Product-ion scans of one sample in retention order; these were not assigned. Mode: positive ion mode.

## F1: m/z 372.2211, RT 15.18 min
{"peakList": {"73.0298": 2,"88.1121": 8,"133.0875": 9,"223.9757": 3,"243.0520": 1,"286.9722": 6,"327.2030": 20,"355.1140": 33,"355.1980": 28,"372.2236": 100}}

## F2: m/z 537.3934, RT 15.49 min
{"peakList": {"281.0511": 4,"282.0495": 6,"326.9645": 3,"416.0438": 3,"477.2042": 2,"504.1083": 4,"520.1342": 3,"537.3956": 100}}

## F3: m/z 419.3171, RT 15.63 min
{"peakList": {"88.1131": 30,"88.1193": 7,"149.0228": 69,"232.9712": 16,"256.9673": 6,"275.1649": 29,"298.9390": 43,"314.9599": 37,"314.9753": 56,"315.0002": 6,"340.9440": 10,"358.9528": 100,"359.0101": 13}}

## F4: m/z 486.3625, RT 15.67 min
{"peakList": {"88.1116": 100,"269.1030": 19}}

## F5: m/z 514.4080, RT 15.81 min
{"peakList": {"88.1133": 21,"413.2599": 19,"514.4084": 100}}

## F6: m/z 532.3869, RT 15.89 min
{"peakList": {"143.0159": 11,"233.1949": 3,"329.2160": 26,"515.3566": 25,"515.4102": 93,"532.3831": 100}}

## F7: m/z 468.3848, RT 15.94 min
{"peakList": {"88.1136": 2,"133.0832": 4,"283.1757": 41,"451.3737": 16,"468.3849": 100}}

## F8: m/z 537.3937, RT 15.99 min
{"peakList": {"281.0526": 7,"282.0536": 8,"459.1957": 2,"504.1009": 4,"520.1320": 1,"537.3948": 100}}

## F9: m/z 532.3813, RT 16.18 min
{"peakList": {"143.0159": 7,"165.0932": 4,"329.2137": 16,"515.3554": 17,"515.4138": 100,"532.3831": 94}}

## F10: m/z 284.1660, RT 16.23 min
{"peakList": {"73.0313": 11,"88.1147": 22,"89.0627": 8,"102.9690": 4,"133.0842": 8,"165.0054": 4,"179.9997": 11,"199.1818": 4,"239.1502": 80,"267.1437": 60,"284.1702": 100}}

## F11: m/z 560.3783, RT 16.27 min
{"peakList": {"231.9810": 10,"292.0065": 4,"403.2326": 3,"475.1742": 3,"560.3813": 100}}

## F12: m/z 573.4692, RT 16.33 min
{"peakList": {"59.0633": 21,"88.1145": 1,"415.2715": 15,"453.1967": 12,"573.4623": 100}}

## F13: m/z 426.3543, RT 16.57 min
{"peakList": {"88.1147": 55,"100.1137": 18,"101.0647": 5,"102.1274": 9,"201.9514": 2,"217.8993": 6,"217.9712": 4,"253.1009": 8,"261.1829": 8,"280.9682": 13,"288.9279": 7,"304.0012": 2,"336.8708": 19,"339.2090": 2,"354.8536": 5,"354.8669": 2,"365.9449": 8,"366.0529": 15,"366.1110": 10,"426.3585": 100}}

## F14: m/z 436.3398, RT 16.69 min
{"peakList": {"88.1145": 9,"149.0235": 10,"213.9326": 10,"263.0562": 17,"271.9732": 31,"348.0401": 15,"375.9942": 3,"391.2822": 19,"436.3381": 100}}

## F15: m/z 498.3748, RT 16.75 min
{"peakList": {"88.1118": 21,"133.0775": 6,"220.9703": 5,"263.0127": 10,"344.9297": 22,"344.9483": 27,"356.9592": 11,"372.9686": 92,"377.9604": 21,"378.2047": 9,"394.0458": 5,"394.1187": 9,"403.0213": 14,"413.2648": 73,"413.2929": 5,"416.2946": 10,"457.3352": 8,"481.3806": 8,"498.3814": 100}}

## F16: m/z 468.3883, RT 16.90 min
{"peakList": {"88.1137": 5,"177.1189": 2,"283.1784": 26,"451.3621": 3,"468.3875": 100}}

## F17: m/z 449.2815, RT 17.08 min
{"peakList": {"59.0632": 100}}

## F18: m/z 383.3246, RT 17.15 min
{"peakList": {"81.0722": 1,"88.1110": 1,"89.1189": 1,"95.0838": 1,"121.0614": 1,"218.9504": 4,"256.9648": 3,"257.0015": 3,"262.9197": 1,"262.9737": 1,"271.1528": 5,"301.0840": 1,"301.1489": 2,"322.9900": 20,"323.0582": 1,"323.0760": 2,"323.1191": 3,"323.2193": 3,"323.2409": 1,"339.0018": 7,"383.3302": 100}}

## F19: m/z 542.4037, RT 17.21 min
{"peakList": {"88.1125": 16,"225.0064": 11,"253.0408": 1,"507.3329": 23,"542.4053": 100}}

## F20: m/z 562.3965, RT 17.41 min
{"peakList": {"88.1132": 16,"502.1331": 1,"562.4006": 100}}

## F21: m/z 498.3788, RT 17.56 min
{"peakList": {"88.1141": 22,"263.0508": 10,"344.9307": 7,"372.9707": 62,"413.2666": 92,"498.3813": 100}}

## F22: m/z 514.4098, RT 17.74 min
{"peakList": {"88.1131": 18,"413.2640": 18,"514.4103": 100}}

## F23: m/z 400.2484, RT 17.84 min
{"peakList": {"73.0314": 4,"88.1131": 39,"121.0628": 4,"165.0929": 4,"209.1155": 3,"271.1562": 62,"327.1983": 12,"339.9536": 5,"339.9698": 6,"355.1882": 5,"383.2806": 100,"400.2453": 46}}

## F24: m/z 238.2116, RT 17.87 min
{"peakList": {"73.0356": 13,"88.1137": 100,"98.9749": 5,"113.0376": 11,"136.9207": 29,"154.0962": 12,"155.1114": 19,"175.0950": 7,"179.0815": 27,"221.1532": 26}}

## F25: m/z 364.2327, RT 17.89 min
{"peakList": {"80.9466": 4,"88.1109": 17,"240.9093": 42,"243.8744": 100,"260.0377": 23,"262.8928": 8,"294.9255": 32,"303.9037": 32,"303.9401": 24,"347.1518": 9,"364.2293": 27}}

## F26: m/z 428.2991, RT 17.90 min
{"peakList": {"83.0831": 4,"88.1116": 13,"100.1143": 9,"102.1299": 15,"121.0630": 3,"165.0951": 1,"201.9893": 2,"219.9970": 3,"271.1563": 21,"299.1450": 15,"323.9776": 4,"324.0246": 5,"367.8911": 1,"368.0316": 6,"383.2875": 6,"411.2505": 4,"411.2705": 7,"428.3028": 100}}

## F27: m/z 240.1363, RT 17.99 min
{"peakList": {"89.0613": 5,"127.0864": 22,"127.0919": 4,"195.1273": 17,"195.1330": 5,"223.1223": 35,"240.1359": 100}}

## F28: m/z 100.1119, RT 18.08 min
{"peakList": {"55.0576": 99,"83.0874": 69,"100.1146": 100}}

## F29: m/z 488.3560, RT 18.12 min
{"peakList": {"121.0661": 4,"133.0832": 14,"209.1261": 16,"233.1871": 46,"359.1948": 34,"359.2162": 34,"471.3592": 8,"488.3525": 100}}

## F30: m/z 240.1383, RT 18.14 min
{"peakList": {"73.0330": 5,"84.0842": 7,"85.0399": 9,"107.0738": 15,"127.0842": 24,"133.0896": 4,"177.1101": 5,"180.9781": 18,"195.1245": 41,"223.1159": 77,"240.1375": 100}}

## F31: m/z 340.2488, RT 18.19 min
{"peakList": {"57.0709": 8,"59.0513": 4,"73.0295": 5,"88.1106": 5,"98.9760": 76,"158.9921": 73,"211.0975": 100,"213.1273": 24,"220.0570": 36,"220.9337": 17,"237.8572": 34,"256.9584": 45,"257.9622": 72,"279.9277": 9,"279.9489": 9,"340.2486": 96}}

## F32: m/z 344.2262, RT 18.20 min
{"peakList": {"98.9841": 37,"152.0548": 6,"174.9914": 27,"215.0250": 11,"239.9417": 3,"250.9959": 31,"251.0491": 3,"283.9705": 10,"327.0089": 74,"327.0786": 100,"327.2082": 12,"344.2240": 7}}

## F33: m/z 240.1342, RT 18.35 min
{"peakList": {"73.0314": 5,"84.0799": 2,"85.0430": 5,"89.0611": 4,"127.0845": 13,"151.0921": 5,"180.9783": 25,"195.1192": 18,"223.1134": 24,"240.1366": 100}}

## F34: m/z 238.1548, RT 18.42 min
{"peakList": {"84.0799": 19,"87.0499": 3,"88.1141": 19,"98.9747": 18,"136.9225": 28,"175.0902": 16,"175.0985": 8,"196.1140": 8,"196.1416": 8,"221.0980": 35,"221.1531": 31,"238.1577": 100}}

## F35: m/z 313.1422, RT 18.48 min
{"peakList": {"65.0407": 8,"91.0548": 90,"149.0243": 100,"168.8812": 6,"183.1069": 6,"184.1064": 13,"186.8887": 7,"205.0838": 31,"239.0670": 9,"240.1580": 15,"270.9051": 21,"271.1758": 5,"294.8654": 14,"296.2018": 8}}

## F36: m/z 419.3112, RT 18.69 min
{"peakList": {"88.1163": 8,"149.0259": 14,"192.9437": 8,"216.9491": 35,"234.9253": 6,"238.9194": 8,"254.9834": 7,"256.9645": 39,"256.9999": 18,"260.9475": 17,"280.9166": 7,"298.9533": 76,"298.9784": 9,"314.9262": 7,"314.9488": 9,"338.9645": 14,"340.9439": 14,"358.9615": 100,"358.9932": 16,"359.0228": 6,"359.0688": 10,"359.0796": 8}}

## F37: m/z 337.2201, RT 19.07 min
{"peakList": {"98.9746": 5,"172.9435": 4,"214.9572": 7,"216.9483": 100,"254.1573": 6,"256.9615": 9,"277.0061": 6,"279.0924": 10}}

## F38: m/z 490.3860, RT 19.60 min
{"peakList": {"100.1132": 100,"473.1411": 36}}

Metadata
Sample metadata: material: lipid standards; method: QTOF positive mode; run type: standard
Dataset: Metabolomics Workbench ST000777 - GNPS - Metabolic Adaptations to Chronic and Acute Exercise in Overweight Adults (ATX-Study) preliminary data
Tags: Metabolomics Workbench, ST000777, MS analysis
Accession: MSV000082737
